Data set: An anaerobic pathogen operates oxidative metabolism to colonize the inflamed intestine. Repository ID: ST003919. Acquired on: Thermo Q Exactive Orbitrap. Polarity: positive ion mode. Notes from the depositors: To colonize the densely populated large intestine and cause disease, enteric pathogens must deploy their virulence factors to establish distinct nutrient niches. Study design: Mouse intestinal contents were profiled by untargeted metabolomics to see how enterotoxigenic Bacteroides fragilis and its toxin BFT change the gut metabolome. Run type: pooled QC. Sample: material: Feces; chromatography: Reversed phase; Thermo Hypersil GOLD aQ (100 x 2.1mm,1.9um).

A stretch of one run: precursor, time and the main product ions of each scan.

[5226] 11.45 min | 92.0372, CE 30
50.1211 | 42; 51.6269 | 45; 52.0186 | 98; 55.8390 | 50; 62.0765 | 44; 63.3781 | 45; 89.0026 | 100

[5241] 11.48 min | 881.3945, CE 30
70.0652 | 100; 86.0969 | 75; 120.0812 | 47; 177.0545 | 58; 191.1563 | 35; 220.9430 | 35; 299.1930 | 47; 660.6412 | 42

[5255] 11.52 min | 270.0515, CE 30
151.9523 | 6; 157.1155 | 5; 242.0580 | 21; 266.9500 | 4; 270.0526 | 100

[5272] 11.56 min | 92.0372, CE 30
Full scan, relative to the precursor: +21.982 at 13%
52.0185 | 82; 65.5974 | 34; 86.3762 | 32; 89.0022 | 100

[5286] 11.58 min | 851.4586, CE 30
70.0651 | 81; 72.0391 | 29; 72.0807 | 48; 86.0966 | 100; 104.9796 | 27; 106.9990 | 28; 208.1511 | 100; 348.2240 | 34; 442.1899 | 30; 462.2677 | 50

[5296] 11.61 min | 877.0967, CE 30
70.0651 | 70; 72.0804 | 55; 84.0811 | 63; 84.1097 | 42; 86.0966 | 100; 186.0895 | 58; 462.2671 | 91

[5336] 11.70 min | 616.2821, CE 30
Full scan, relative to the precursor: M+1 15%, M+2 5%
126.0223 | 20; 128.0172 | 13; 210.1362 | 10; 228.1467 | 13; 320.2455 | 28; 338.2559 | 58; 463.2706 | 88; 465.2696 | 100; 481.2813 | 52; 483.2805 | 61; 499.2923 | 37; 501.2913 | 53; 517.3006 | 16; 519.3015 | 20

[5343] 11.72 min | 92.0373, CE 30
52.0185 | 80; 79.9969 | 44; 86.0225 | 35; 89.0022 | 100

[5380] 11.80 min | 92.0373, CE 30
52.0186 | 56; 70.5585 | 29; 84.8780 | 22; 89.0024 | 100

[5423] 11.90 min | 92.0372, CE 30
52.0186 | 100; 68.8729 | 21; 69.5277 | 25; 89.0024 | 69

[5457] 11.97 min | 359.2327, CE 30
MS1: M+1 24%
52.9906 | 3; 58.0008 | 3; 84.0812 | 12; 86.0967 | 5; 94.1313 | 3; 120.0805 | 4; 130.0867 | 5; 188.1437 | 9; 344.9783 | 6; 359.2330 | 100

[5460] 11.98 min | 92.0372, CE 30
51.3776 | 35; 52.0187 | 91; 53.2038 | 29; 73.5797 | 34; 89.0025 | 100

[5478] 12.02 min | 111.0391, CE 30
78.9993 | 22; 88.0046 | 100

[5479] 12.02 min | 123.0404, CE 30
79.9765 | 61; 81.0703 | 100; 95.0243 | 55; 95.0491 | 98; 102.9191 | 59

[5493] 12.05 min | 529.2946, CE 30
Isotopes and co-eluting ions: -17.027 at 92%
50.0409 | 38; 70.0653 | 100; 72.0809 | 45; 86.0969 | 88; 343.1602 | 42; 476.2462 | 63; 483.4105 | 41; 529.2988 | 62

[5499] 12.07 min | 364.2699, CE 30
57.0702 | 42; 69.0336 | 66; 93.0705 | 54; 139.1112 | 46; 155.1068 | 32; 209.7590 | 54; 209.7778 | 42; 275.2012 | 51; 293.2099 | 68; 350.1702 | 100

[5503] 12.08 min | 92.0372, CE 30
52.0186 | 100; 61.9854 | 23; 89.0025 | 72

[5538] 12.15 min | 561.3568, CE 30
60.0878 | 31; 70.0653 | 49; 72.0806 | 42; 86.0967 | 71; 126.0214 | 59; 136.1689 | 34; 203.0205 | 38; 320.6640 | 43; 462.2638 | 51; 480.2768 | 100; 543.2084 | 65; 561.3517 | 55

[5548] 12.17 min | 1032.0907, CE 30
126.0220 | 49; 159.1170 | 5; 161.1326 | 5; 319.2422 | 7; 337.2526 | 14; 355.2632 | 8; 462.2673 | 37; 463.2707 | 7; 480.2780 | 100; 481.2811 | 22; 498.2886 | 14

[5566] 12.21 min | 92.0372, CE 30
52.0186 | 69; 61.0285 | 26; 69.9421 | 32; 89.0025 | 100

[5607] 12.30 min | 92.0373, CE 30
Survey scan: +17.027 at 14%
52.0185 | 100; 67.1949 | 33; 83.6763 | 35; 88.8574 | 34; 89.0019 | 93

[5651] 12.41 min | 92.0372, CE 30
52.0184 | 75; 61.8201 | 28; 66.9296 | 25; 89.0021 | 100

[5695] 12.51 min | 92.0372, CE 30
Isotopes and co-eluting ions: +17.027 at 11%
52.0185 | 100; 58.9682 | 29; 59.2509 | 28; 86.3257 | 28

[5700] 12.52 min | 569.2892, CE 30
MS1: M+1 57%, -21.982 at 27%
70.0650 | 17; 84.0814 | 12; 85.0287 | 14; 86.0969 | 28; 102.0331 | 9; 219.2120 | 10; 492.3235 | 12; 569.2913 | 100

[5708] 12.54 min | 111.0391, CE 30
55.0546 | 14; 57.0267 | 11; 78.9991 | 17; 88.0046 | 100; 89.9347 | 12; 97.0095 | 24

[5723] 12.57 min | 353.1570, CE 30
69.9636 | 14; 300.2029 | 19; 307.6785 | 17; 317.2133 | 24; 353.1539 | 100

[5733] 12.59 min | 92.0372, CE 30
51.1812 | 25; 52.0186 | 96; 52.6042 | 25; 60.7000 | 28; 89.0024 | 100

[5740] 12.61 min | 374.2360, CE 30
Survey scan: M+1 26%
52.9728 | 8; 86.0971 | 18; 95.0859 | 19; 107.0844 | 9; 109.1012 | 13; 120.0815 | 13; 233.1646 | 13; 249.1491 | 26; 261.1596 | 9; 261.2224 | 12; 279.2350 | 13; 374.2342 | 100

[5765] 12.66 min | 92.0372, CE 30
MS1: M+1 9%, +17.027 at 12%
52.0184 | 100; 53.4412 | 28; 89.0022 | 92

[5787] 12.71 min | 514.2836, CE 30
86.0969 | 31; 126.0221 | 70; 200.9207 | 17; 215.1288 | 42; 277.1460 | 17; 311.8286 | 18; 332.0841 | 41; 335.2354 | 20; 353.2476 | 29; 400.9722 | 19; 460.2495 | 38; 478.2657 | 43; 496.2749 | 39; 514.2762 | 100

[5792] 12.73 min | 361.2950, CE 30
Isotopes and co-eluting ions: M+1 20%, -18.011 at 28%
69.0700 | 88; 81.0704 | 100; 83.0860 | 67; 95.0492 | 70; 95.0856 | 76; 109.0648 | 47; 109.1011 | 58; 123.1167 | 69; 127.0750 | 76; 149.1310 | 51; 211.1886 | 43; 234.7941 | 44; 289.2535 | 72; 307.2617 | 60

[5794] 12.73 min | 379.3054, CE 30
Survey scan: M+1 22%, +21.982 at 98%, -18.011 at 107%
64.9722 | 67; 67.0544 | 81; 84.0815 | 100; 97.0291 | 62; 127.0388 | 75; 246.9835 | 63; 325.2742 | 77; 361.2868 | 99

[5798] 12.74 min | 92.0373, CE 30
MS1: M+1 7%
52.0185 | 100; 77.4427 | 31; 77.5610 | 31; 89.0024 | 61

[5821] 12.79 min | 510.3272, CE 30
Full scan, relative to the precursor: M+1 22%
107.0853 | 38; 116.0709 | 45; 173.1160 | 40; 195.1404 | 40; 277.2140 | 100; 295.2254 | 67; 319.3102 | 42; 353.1136 | 81; 400.3365 | 42; 505.0303 | 42

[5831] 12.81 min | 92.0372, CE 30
52.0187 | 100; 61.2388 | 24; 80.5841 | 25; 89.0025 | 76

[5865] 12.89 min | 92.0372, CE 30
52.0186 | 100; 65.5788 | 28; 89.0025 | 71

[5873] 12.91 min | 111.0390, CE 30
64.9883 | 12; 68.9797 | 13; 78.9998 | 20; 87.9940 | 15; 88.0048 | 100; 90.0240 | 12; 93.0702 | 14; 97.0098 | 17

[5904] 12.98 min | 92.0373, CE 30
52.0186 | 100; 61.1341 | 22; 70.8097 | 26; 75.1819 | 23; 76.8932 | 29; 89.0022 | 80

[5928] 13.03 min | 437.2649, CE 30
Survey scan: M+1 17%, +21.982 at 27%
79.1114 | 5; 84.0813 | 10; 95.0858 | 5; 102.0411 | 4; 332.2227 | 8; 395.2558 | 5; 419.2547 | 15; 437.2618 | 100

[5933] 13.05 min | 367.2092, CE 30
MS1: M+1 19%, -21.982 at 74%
209.9994 | 1; 367.2094 | 100

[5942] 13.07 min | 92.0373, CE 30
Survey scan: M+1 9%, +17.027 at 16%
52.0184 | 100; 65.0262 | 21; 69.0724 | 19; 89.0025 | 39

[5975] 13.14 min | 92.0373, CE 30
52.0186 | 100; 60.2890 | 19; 65.8827 | 23; 89.0023 | 38

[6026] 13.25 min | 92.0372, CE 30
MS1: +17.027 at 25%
52.0185 | 100; 59.7090 | 22; 75.8660 | 29; 89.0026 | 41

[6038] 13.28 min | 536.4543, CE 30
85.0288 | 6; 126.0219 | 8; 128.0175 | 10; 210.1350 | 5; 227.1430 | 4; 320.2443 | 12; 337.2513 | 4; 338.2559 | 24; 340.2577 | 6; 463.2691 | 7; 465.2698 | 100; 483.2805 | 39; 501.2917 | 23; 519.2990 | 5

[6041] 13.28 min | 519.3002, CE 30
70.0650 | 4; 126.0217 | 5; 128.0177 | 10; 320.2448 | 9; 338.2554 | 27; 340.2635 | 6; 463.2686 | 9; 465.2704 | 100; 483.2861 | 9

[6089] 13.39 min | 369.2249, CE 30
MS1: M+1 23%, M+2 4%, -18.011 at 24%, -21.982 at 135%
369.1144 | 1; 369.1394 | 1; 369.2247 | 100; 369.3335 | 1

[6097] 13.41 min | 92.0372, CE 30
52.0186 | 100; 67.4463 | 17; 77.4635 | 23; 89.0018 | 54

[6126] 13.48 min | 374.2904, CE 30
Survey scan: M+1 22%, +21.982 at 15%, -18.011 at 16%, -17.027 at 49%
121.0000 | 16; 153.8464 | 15; 356.2674 | 100

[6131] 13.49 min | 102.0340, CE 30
56.9651 | 100; 58.0653 | 34; 60.0446 | 33; 60.0813 | 50; 70.0127 | 71; 74.0600 | 30; 74.0963 | 56; 79.0182 | 59; 97.0077 | 35

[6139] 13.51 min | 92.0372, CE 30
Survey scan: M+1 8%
52.0184 | 100; 64.0671 | 17; 80.2353 | 23; 89.0022 | 24

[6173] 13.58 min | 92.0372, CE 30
52.0185 | 100; 66.8877 | 14; 68.9158 | 17; 89.0022 | 18

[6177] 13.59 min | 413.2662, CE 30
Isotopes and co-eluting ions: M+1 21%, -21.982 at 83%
413.2661 | 100; 413.3942 | 1

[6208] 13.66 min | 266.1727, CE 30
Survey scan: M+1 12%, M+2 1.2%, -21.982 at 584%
208.5137 | 1; 266.1728 | 100

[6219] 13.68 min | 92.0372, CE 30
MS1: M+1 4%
52.0186 | 100; 61.0366 | 18; 89.0020 | 43; 92.0368 | 23

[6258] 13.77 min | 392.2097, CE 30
67.9630 | 42; 81.0701 | 51; 149.0234 | 96; 238.7865 | 33; 249.8121 | 36; 275.2007 | 100; 315.8259 | 50; 354.3521 | 45; 355.7854 | 35; 357.1726 | 81

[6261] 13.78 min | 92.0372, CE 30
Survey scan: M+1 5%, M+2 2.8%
52.0185 | 100; 89.0021 | 69

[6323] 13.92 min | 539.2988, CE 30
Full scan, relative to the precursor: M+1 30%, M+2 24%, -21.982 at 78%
56.8915 | 3; 72.9317 | 3; 208.2077 | 8; 345.0153 | 3; 539.2980 | 100

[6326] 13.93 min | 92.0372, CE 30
52.0186 | 100; 78.6867 | 15; 80.2888 | 15; 81.6321 | 15; 83.4444 | 15; 89.0022 | 24; 92.0372 | 21

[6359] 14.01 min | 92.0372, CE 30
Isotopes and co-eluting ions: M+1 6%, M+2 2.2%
52.0186 | 100; 53.0164 | 17; 78.7652 | 19; 89.0023 | 61

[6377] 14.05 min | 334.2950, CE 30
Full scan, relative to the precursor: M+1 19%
58.0280 | 32; 208.7619 | 100; 208.7826 | 68
